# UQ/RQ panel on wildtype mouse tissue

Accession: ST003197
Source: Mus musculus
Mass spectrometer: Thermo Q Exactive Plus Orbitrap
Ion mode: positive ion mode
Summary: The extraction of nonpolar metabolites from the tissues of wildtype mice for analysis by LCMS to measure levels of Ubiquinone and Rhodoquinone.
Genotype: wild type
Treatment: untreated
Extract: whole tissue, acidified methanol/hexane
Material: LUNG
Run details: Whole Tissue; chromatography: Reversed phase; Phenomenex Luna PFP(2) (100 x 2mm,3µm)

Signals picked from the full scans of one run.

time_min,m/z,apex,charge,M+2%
4.45,963.730,3.4e4,-,-
4.45,684.386,3.2e4,-,-
4.45,717.560,2.8e4,-,-
4.45,996.692,2.5e4,-,-
4.46,678.593,3.0e4,-,-
4.46,666.613,2.5e4,-,-
4.47,608.574,4.4e4,-,-
4.47,850.719,3.3e4,-,-
4.47,722.635,3.3e4,-,-
4.47,836.724,2.7e4,-,-
4.48,680.610,5.1e4,1,-
4.48,954.750,5.0e4,-,-
4.48,903.615,4.5e4,1,-
4.48,726.587,4.4e4,-,-
4.48,769.608,3.9e4,-,-
4.48,808.700,3.4e4,-,-
4.48,818.618,3.3e4,-,-
4.48,600.613,3.2e4,-,-
4.48,735.478,2.9e4,-,-
4.48,602.593,2.9e4,-,-
4.49,723.475,4.5e4,-,-
4.49,955.725,4.3e4,1,-
4.49,961.731,3.9e4,-,-
4.49,661.454,3.8e4,-,-
4.49,668.612,3.1e4,-,-
4.50,890.630,6.2e4,-,-
4.50,748.520,6.1e4,-,-
4.50,946.723,5.8e4,-,-
4.50,829.637,5.8e4,-,-
4.50,957.716,5.8e4,-,-
4.50,827.626,5.6e4,-,-
4.50,675.498,5.6e4,-,-
4.50,955.735,5.3e4,-,-
4.50,645.448,5.2e4,-,-
4.50,971.749,4.8e4,1,-
4.50,851.579,4.5e4,-,-
4.50,975.714,4.3e4,-,-
4.50,628.513,4.3e4,-,-
4.50,877.594,4.1e4,-,-
4.50,689.486,3.7e4,-,-
4.50,848.617,3.7e4,-,-
4.50,738.648,3.5e4,-,-
4.50,696.639,3.0e4,-,-
4.50,987.757,2.8e4,-,-
4.51,820.585,6.2e4,-,-
4.51,671.459,6.1e4,-,-
4.51,602.519,6.1e4,-,-
4.51,689.497,5.5e4,-,-
4.51,901.668,5.4e4,-,-
4.51,655.490,4.7e4,1,-
4.51,695.443,4.7e4,-,-
4.51,880.775,4.5e4,-,-
4.51,873.758,4.4e4,-,-
4.51,825.671,4.4e4,1,-
4.51,765.502,4.4e4,-,-
4.51,632.552,4.3e4,-,-
4.51,668.524,4.2e4,-,-
4.51,614.489,4.2e4,-,-
4.51,674.494,4.1e4,-,-
4.51,834.713,4.0e4,-,-
4.51,846.750,4.0e4,1,-
4.51,681.504,3.9e4,-,-
4.51,833.435,3.8e4,1,-
4.51,727.593,3.5e4,-,-
4.51,767.656,3.4e4,-,-
4.51,811.550,3.2e4,-,-
4.51,976.734,2.9e4,-,-
4.51,877.775,2.8e4,-,-
4.51,613.498,2.8e4,-,-
4.51,724.518,2.8e4,-,-
4.51,648.623,2.8e4,-,-
4.52,853.717,6.1e4,1,-
4.52,875.785,5.3e4,-,-
4.52,849.604,5.0e4,-,-
4.52,813.511,4.3e4,-,-
4.52,712.575,4.3e4,-,-
4.52,619.528,4.0e4,-,-
4.52,711.566,3.8e4,-,-
4.52,828.674,3.7e4,-,-
4.52,741.617,3.6e4,-,-
4.52,793.682,3.5e4,-,-
4.52,645.553,3.1e4,-,-
4.52,668.628,3.0e4,-,-
4.52,725.559,2.9e4,-,-
4.52,862.744,2.9e4,-,-
4.52,985.738,2.9e4,-,-
4.53,605.529,6.0e4,1,-
4.53,763.522,5.9e4,1,-
4.53,844.671,5.1e4,-,-
4.53,808.716,4.3e4,-,-
4.53,983.685,3.9e4,1,-
4.53,661.567,3.8e4,-,-
4.53,864.757,3.6e4,-,-
4.53,708.638,3.3e4,-,-
4.53,849.765,3.2e4,-,-
4.53,633.440,3.2e4,-,-
4.53,740.615,3.1e4,-,-
4.53,664.605,2.7e4,-,-
4.53,823.578,2.6e4,-,-
4.53,609.574,2.5e4,-,-
4.54,721.480,5.7e4,-,-
4.54,902.666,5.6e4,-,-
4.54,890.784,5.1e4,-,-
4.54,878.759,4.3e4,-,-
4.54,973.724,4.2e4,-,-
4.54,977.704,4.1e4,-,-
4.54,974.741,4.0e4,-,-
4.54,627.388,3.9e4,1,-
4.54,826.690,3.8e4,-,-
4.54,787.458,3.2e4,-,-
4.54,624.401,3.0e4,-,-
4.54,851.739,3.0e4,-,-
4.54,606.411,2.9e4,-,-
4.54,810.562,2.7e4,-,-
4.54,744.439,2.5e4,-,-
4.55,812.654,5.5e4,-,-
4.55,608.583,3.4e4,-,-
4.55,751.653,2.4e4,-,-
4.55,736.655,2.4e4,-,-
4.56,775.429,5.1e4,-,-
4.56,722.656,2.7e4,-,-
4.56,652.618,2.5e4,-,-
4.57,799.565,5.6e4,-,-
4.57,743.421,4.8e4,-,-
4.58,611.611,5.8e4,-,-
4.58,737.474,4.7e4,-,-
4.58,796.546,4.6e4,-,-
4.58,764.666,4.2e4,-,-
4.58,888.744,3.9e4,-,-
4.58,600.472,3.3e4,-,-
4.58,818.620,2.7e4,-,-
4.58,704.507,2.5e4,-,-
4.59,960.769,4.9e4,-,-
4.59,706.627,3.3e4,-,-
4.60,626.589,6.3e4,-,-
4.60,662.591,4.5e4,-,-
4.61,720.654,3.7e4,-,-
4.62,924.764,4.7e4,-,-
4.62,757.594,4.2e4,-,-
4.62,600.613,4.2e4,-,-
4.62,864.746,2.8e4,-,-
4.62,642.510,2.6e4,-,-
4.63,856.661,5.5e4,-,-
4.63,901.682,5.3e4,-,-
4.63,827.627,5.3e4,-,-
4.63,829.630,5.0e4,-,-
4.63,656.385,4.9e4,1,-
4.63,758.445,4.5e4,-,-
4.63,627.395,4.3e4,-,-
4.63,700.410,4.0e4,-,-
4.63,824.696,3.7e4,-,-
4.63,658.506,3.4e4,-,-
4.63,634.643,3.2e4,-,-
4.63,784.634,3.1e4,-,-
4.63,996.674,3.1e4,-,-
4.63,974.735,3.1e4,-,-
4.63,715.442,3.0e4,-,-
4.63,964.781,2.7e4,-,-
4.63,808.542,2.5e4,-,-
4.63,694.460,2.5e4,-,-
4.64,618.563,5.1e4,-,-
4.64,778.684,4.1e4,1,52
4.64,722.651,2.3e4,-,-
4.65,803.602,6.1e4,-,-
4.65,799.577,6.0e4,-,-
4.65,862.488,5.0e4,-,-
4.65,843.676,4.9e4,-,-
4.65,734.555,4.6e4,-,-
4.65,957.719,4.2e4,-,-
4.65,789.528,4.1e4,-,-
4.65,661.445,3.8e4,-,-
4.65,755.571,3.7e4,-,-
4.65,994.661,3.7e4,-,-
4.65,977.709,3.7e4,-,-
4.65,831.620,3.2e4,-,-
4.65,672.535,2.3e4,-,-
4.66,727.410,5.8e4,-,-
4.66,797.547,5.2e4,-,-
4.66,644.591,5.1e4,-,-
4.66,877.575,4.9e4,-,-
4.66,847.631,4.7e4,-,-
4.66,788.609,4.5e4,-,-
4.66,676.609,3.9e4,1,34
4.66,790.535,3.8e4,-,-
4.66,651.547,3.1e4,1,-
4.66,776.449,2.5e4,-,-
4.66,823.542,2.4e4,-,-
4.67,721.495,6.2e4,-,-
4.67,743.421,5.8e4,-,-
4.67,930.720,4.9e4,-,-
4.67,903.582,4.6e4,-,-
4.67,817.589,4.3e4,-,-
4.67,979.707,4.0e4,-,-
4.67,676.617,3.7e4,-,-
4.67,963.726,3.6e4,-,-
4.67,616.605,3.5e4,-,-
4.67,810.555,3.5e4,-,-
4.67,605.610,3.4e4,-,-
4.67,769.612,3.3e4,-,-
4.67,904.605,3.2e4,-,-
4.67,948.657,2.9e4,-,-
4.67,962.733,2.8e4,-,-
4.67,694.469,2.8e4,-,-
4.67,613.349,2.5e4,-,-
4.68,807.559,5.8e4,-,-
4.68,849.581,3.8e4,-,-
4.68,734.656,3.7e4,-,-
4.68,853.596,3.7e4,1,-
4.68,980.813,3.4e4,-,-
4.68,663.754,3.2e4,-,-
4.68,781.610,2.8e4,-,-
4.68,875.632,2.4e4,-,-
4.68,735.557,2.4e4,-,-
4.69,766.380,5.8e4,-,-
4.69,782.568,4.8e4,-,-
4.69,794.689,4.5e4,1,-
4.69,780.574,4.3e4,-,-
4.69,662.444,3.9e4,-,-
4.69,680.723,3.6e4,-,-
4.69,973.745,3.4e4,1,-
4.69,754.581,3.4e4,-,-
4.69,805.573,3.4e4,-,-
4.69,809.377,3.1e4,-,-
4.70,840.690,5.9e4,-,-
4.70,862.633,5.5e4,-,-
4.70,942.719,4.2e4,-,-
4.70,960.724,3.5e4,1,-
4.70,965.644,3.2e4,-,-
4.70,650.444,2.3e4,-,-
4.71,864.607,6.0e4,-,-
4.71,673.487,5.5e4,-,-
4.71,675.505,4.8e4,-,-
4.71,755.561,4.4e4,-,-
4.71,846.623,4.4e4,-,-
4.71,617.501,4.2e4,-,-
4.71,795.528,4.0e4,-,-
4.71,789.517,3.9e4,-,-
4.71,800.559,3.9e4,-,-
4.71,828.683,3.8e4,-,-
4.71,994.672,3.7e4,-,-
4.71,787.442,3.6e4,-,-
4.71,963.699,3.6e4,-,-
4.71,729.526,3.4e4,-,-
4.71,745.526,3.2e4,-,-
4.71,771.432,3.1e4,-,-
4.71,815.529,3.0e4,-,-
4.71,991.647,2.8e4,-,-
4.71,798.536,2.8e4,-,-
4.71,684.368,2.7e4,-,-
4.71,970.729,2.7e4,-,-
4.71,811.534,2.5e4,-,-
4.71,874.634,2.3e4,-,-
4.71,772.529,2.3e4,-,-
4.72,677.472,5.8e4,-,-
4.72,748.530,5.2e4,-,-
4.72,865.692,4.7e4,-,-
4.72,900.666,4.6e4,-,-
4.72,631.531,4.5e4,-,-
4.72,818.592,4.3e4,-,-
4.72,785.568,4.2e4,-,-
4.72,616.624,4.2e4,-,-
4.72,821.584,3.5e4,-,-
4.72,633.429,3.4e4,-,-
4.72,695.451,3.1e4,-,-
4.72,996.662,2.7e4,-,-
4.72,719.473,2.3e4,-,-
4.73,786.598,4.6e4,-,-
4.73,969.682,4.4e4,-,-
4.73,749.523,4.4e4,-,-
4.73,723.478,4.3e4,-,-
4.73,851.568,3.9e4,1,-
4.73,827.607,3.8e4,-,-
4.73,958.712,2.6e4,-,-
4.73,600.566,2.5e4,-,-
4.73,618.419,2.5e4,-,-
4.75,734.560,4.7e4,-,-
4.75,851.581,3.5e4,-,-
4.75,744.560,3.1e4,-,-
4.75,746.547,2.8e4,-,-
4.76,728.570,5.0e4,-,-
4.76,658.605,3.5e4,1,-
4.76,844.698,2.3e4,-,-
4.77,703.534,3.2e4,-,-
4.77,691.630,2.8e4,-,-
4.77,608.499,2.5e4,1,-
4.78,748.675,4.9e4,1,-
4.78,833.564,4.7e4,-,-
4.78,624.602,4.3e4,-,-
4.78,688.398,3.8e4,-,-
4.78,689.539,2.9e4,-,-
4.78,684.558,2.6e4,-,-
4.78,609.590,2.3e4,-,-
4.79,605.619,2.7e4,-,-
4.80,819.464,3.8e4,-,-
4.80,977.692,3.4e4,-,-
4.80,738.498,3.3e4,1,65
4.80,758.465,3.0e4,-,-
4.80,848.741,2.8e4,-,-
4.81,889.650,6.2e4,-,-
4.81,766.521,4.0e4,-,-
4.81,959.705,3.6e4,-,-
4.81,812.687,3.3e4,-,-
4.81,956.750,3.1e4,-,-
4.81,994.675,2.8e4,-,-
4.81,810.537,2.7e4,-,-
4.81,815.657,2.6e4,-,-
4.81,703.411,2.6e4,-,-
4.81,672.520,2.6e4,-,-
4.81,619.525,2.5e4,-,-
4.81,704.519,2.4e4,-,-
4.81,833.437,2.4e4,1,-
4.82,651.551,2.6e4,-,-
4.82,672.625,2.6e4,-,-
4.82,659.519,2.4e4,-,-
4.83,704.639,4.7e4,1,-
4.83,813.595,3.2e4,-,-
4.83,737.562,2.6e4,-,-
4.83,640.622,2.3e4,-,-
4.84,780.567,3.4e4,-,-
4.84,688.505,3.0e4,-,-
4.84,705.500,2.9e4,-,-
4.84,816.536,2.7e4,-,-
4.85,769.591,3.4e4,-,-
4.87,722.503,5.9e4,-,-
4.87,817.593,5.2e4,-,-
4.87,675.499,3.8e4,-,-
4.87,859.682,3.4e4,-,-
4.87,972.758,3.2e4,-,-
4.87,811.581,3.1e4,-,-
4.87,634.649,3.1e4,-,-
4.87,830.642,3.0e4,-,-
4.87,805.575,2.8e4,-,-
4.87,666.447,2.8e4,-,-
4.87,695.444,2.5e4,-,-
4.87,700.397,2.5e4,-,-
4.87,991.676,2.3e4,-,-
4.88,734.568,4.6e4,-,-
4.88,848.622,2.5e4,-,-
4.89,773.554,4.1e4,-,-
4.89,900.679,3.5e4,-,-
4.89,600.476,2.7e4,-,-
4.90,998.290,6.1e4,1,-
4.91,607.526,4.4e4,-,-
4.91,686.642,3.0e4,-,-
4.92,950.654,4.9e4,-,-
4.92,815.540,3.6e4,-,-
4.92,751.512,3.2e4,-,-
4.92,650.430,3.0e4,-,-
4.92,825.571,2.8e4,-,-
4.92,711.430,2.7e4,-,-
4.93,634.625,6.0e4,1,27
4.93,906.645,5.9e4,-,-
4.93,947.642,4.1e4,1,-
4.93,839.678,3.9e4,-,-
4.93,705.506,3.5e4,-,-
4.93,957.712,3.5e4,-,-
4.93,609.602,3.1e4,-,-
4.93,795.539,3.0e4,-,-
4.93,904.612,2.5e4,-,-
4.93,831.629,2.4e4,-,-
4.93,718.659,2.4e4,1,-
4.93,640.354,2.4e4,-,-
4.94,608.600,3.7e4,-,-
4.94,727.517,2.5e4,-,-
4.95,721.485,4.2e4,-,-
4.95,829.620,4.1e4,-,-
4.95,703.525,3.6e4,-,-
4.95,609.596,3.2e4,-,-
4.95,661.457,3.2e4,-,-
4.95,737.471,3.0e4,-,-
4.95,680.586,2.9e4,-,-
4.95,878.754,2.7e4,-,-
4.95,686.534,2.6e4,-,-
4.96,748.530,5.3e4,-,-
4.96,702.538,5.1e4,-,-
4.96,784.603,2.8e4,-,-
4.96,765.508,2.7e4,-,-
4.97,732.548,6.0e4,-,-
4.97,793.547,5.5e4,1,-
4.97,675.489,5.2e4,-,-
4.97,901.684,4.9e4,-,-
4.97,728.568,4.6e4,-,-
4.97,601.516,4.3e4,-,-
4.97,965.649,4.0e4,-,-
4.97,815.531,4.0e4,-,-
4.97,758.445,3.8e4,-,-
4.97,732.424,3.3e4,-,-
4.97,763.505,3.0e4,-,-
4.97,667.401,3.0e4,-,-
4.97,979.696,3.0e4,-,-
4.97,688.509,2.7e4,-,-
4.97,978.708,2.6e4,-,-
4.97,746.552,2.5e4,-,-
4.97,627.600,2.5e4,-,-
4.97,772.529,2.4e4,-,-
4.97,824.698,2.3e4,-,-
4.98,775.431,5.6e4,-,-
4.98,840.692,5.4e4,-,-
4.98,782.569,3.7e4,-,-
4.98,972.750,3.5e4,-,-
